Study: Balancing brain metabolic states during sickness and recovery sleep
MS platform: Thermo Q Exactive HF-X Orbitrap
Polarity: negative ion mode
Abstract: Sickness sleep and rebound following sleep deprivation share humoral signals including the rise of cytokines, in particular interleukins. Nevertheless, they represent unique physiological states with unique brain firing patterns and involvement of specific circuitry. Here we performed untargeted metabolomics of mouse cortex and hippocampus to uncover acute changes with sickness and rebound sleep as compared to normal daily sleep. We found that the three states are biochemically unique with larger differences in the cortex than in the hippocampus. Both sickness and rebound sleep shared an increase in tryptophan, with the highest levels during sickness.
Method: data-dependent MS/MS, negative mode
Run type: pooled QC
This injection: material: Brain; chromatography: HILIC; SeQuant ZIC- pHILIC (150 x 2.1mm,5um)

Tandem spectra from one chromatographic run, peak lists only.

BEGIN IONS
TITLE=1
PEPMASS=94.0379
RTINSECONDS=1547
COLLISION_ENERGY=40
66.035 86
74.011 20
75.990 24
76.970 672
78.973 19
94.038 999
END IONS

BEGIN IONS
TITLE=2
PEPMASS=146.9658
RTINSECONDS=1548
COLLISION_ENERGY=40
61.988 999
64.656 43
78.438 43
END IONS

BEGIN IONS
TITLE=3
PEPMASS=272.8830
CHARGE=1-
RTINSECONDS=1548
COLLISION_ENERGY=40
61.988 385
99.926 30
116.928 999
254.872 29
272.883 288
END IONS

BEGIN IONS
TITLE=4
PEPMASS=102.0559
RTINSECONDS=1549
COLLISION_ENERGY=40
61.988 304
73.030 538
102.056 999
END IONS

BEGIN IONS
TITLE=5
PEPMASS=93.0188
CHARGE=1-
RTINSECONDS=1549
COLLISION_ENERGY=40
65.040 281
73.012 587
74.991 999
76.988 676
END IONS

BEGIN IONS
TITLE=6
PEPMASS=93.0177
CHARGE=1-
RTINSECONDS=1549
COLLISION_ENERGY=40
65.040 384
73.011 494
74.991 999
76.988 718
END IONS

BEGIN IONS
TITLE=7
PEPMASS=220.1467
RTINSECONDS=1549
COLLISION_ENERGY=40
55.036 12
55.039 10
55.047 10
148.053 76
169.074 11
194.977 10
205.123 269
220.147 999
END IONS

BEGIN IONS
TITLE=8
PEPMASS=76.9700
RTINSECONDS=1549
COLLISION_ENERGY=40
59.967 20
59.985 55
61.037 5
61.964 10
76.970 999
END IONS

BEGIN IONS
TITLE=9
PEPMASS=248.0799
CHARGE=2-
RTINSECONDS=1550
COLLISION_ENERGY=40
79.957 65
83.048 37
123.076 37
176.993 63
184.002 848
184.505 90
191.010 50
232.558 67
248.080 999
253.833 36
287.036 39
END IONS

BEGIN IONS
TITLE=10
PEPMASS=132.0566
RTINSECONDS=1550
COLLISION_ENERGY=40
52.808 261
56.306 275
62.644 301
66.289 345
75.200 367
75.609 341
88.040 999
96.323 286
125.226 318
END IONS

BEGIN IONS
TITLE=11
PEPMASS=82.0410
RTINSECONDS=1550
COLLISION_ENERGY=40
75.947 564
78.724 502
82.041 999
END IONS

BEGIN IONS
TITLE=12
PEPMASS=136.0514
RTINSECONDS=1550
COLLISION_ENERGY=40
80.965 23
108.021 29
109.942 999
136.051 40
END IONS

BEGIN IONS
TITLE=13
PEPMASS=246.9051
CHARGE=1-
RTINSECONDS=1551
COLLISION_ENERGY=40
135.912 39
156.164 38
246.906 999
END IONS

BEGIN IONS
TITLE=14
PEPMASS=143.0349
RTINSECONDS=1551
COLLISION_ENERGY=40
99.045 999
99.926 999
143.036 573
END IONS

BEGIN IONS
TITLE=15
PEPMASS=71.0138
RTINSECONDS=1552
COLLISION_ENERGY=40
71.014 999
71.050 83
END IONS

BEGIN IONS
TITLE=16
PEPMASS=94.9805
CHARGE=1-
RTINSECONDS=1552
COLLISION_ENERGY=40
77.970 999
78.959 43
END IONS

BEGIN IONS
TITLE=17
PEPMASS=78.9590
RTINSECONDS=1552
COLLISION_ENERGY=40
52.929 9
78.959 999
END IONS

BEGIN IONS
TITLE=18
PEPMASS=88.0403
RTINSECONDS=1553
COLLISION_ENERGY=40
59.736 479
65.835 459
66.511 411
70.775 478
80.606 477
88.041 999
END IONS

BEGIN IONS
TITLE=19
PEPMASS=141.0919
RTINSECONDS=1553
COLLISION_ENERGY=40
78.107 88
141.092 999
END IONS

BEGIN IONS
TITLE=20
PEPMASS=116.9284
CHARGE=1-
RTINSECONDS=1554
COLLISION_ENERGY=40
61.988 23
82.274 21
90.302 21
100.926 999
END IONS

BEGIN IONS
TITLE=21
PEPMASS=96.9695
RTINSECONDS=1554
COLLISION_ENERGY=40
76.970 32
78.959 999
78.967 334
96.969 173
END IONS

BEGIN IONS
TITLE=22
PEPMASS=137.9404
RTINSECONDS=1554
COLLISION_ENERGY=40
91.019 27
108.022 999
111.937 174
137.941 95
END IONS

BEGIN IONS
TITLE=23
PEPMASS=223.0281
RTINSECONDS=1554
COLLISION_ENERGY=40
66.960 23
74.991 132
78.959 33
93.001 51
116.928 65
131.014 29
149.009 119
206.997 39
216.904 27
223.028 999
END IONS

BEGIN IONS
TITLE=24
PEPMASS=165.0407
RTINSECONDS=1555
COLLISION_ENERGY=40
74.991 72
79.957 894
80.965 57
91.022 24
93.001 40
93.035 30
121.029 395
137.024 20
147.893 27
149.009 999
150.033 26
165.041 202
END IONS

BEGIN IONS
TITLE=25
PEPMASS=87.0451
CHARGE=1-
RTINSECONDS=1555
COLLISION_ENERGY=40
70.329 999
END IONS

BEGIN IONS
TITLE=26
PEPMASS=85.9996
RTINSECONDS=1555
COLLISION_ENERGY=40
58.991 72
86.000 999
END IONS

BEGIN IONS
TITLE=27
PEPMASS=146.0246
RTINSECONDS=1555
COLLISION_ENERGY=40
61.988 173
105.997 29
127.132 30
146.025 999
END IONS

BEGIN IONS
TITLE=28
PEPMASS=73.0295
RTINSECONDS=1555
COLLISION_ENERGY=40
71.014 6
73.029 999
END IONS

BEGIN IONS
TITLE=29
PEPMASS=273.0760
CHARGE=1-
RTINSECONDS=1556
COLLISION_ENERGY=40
61.988 571
99.926 33
116.928 999
228.867 27
254.872 21
END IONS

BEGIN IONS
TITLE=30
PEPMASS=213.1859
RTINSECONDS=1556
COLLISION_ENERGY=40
118.881 48
213.186 999
END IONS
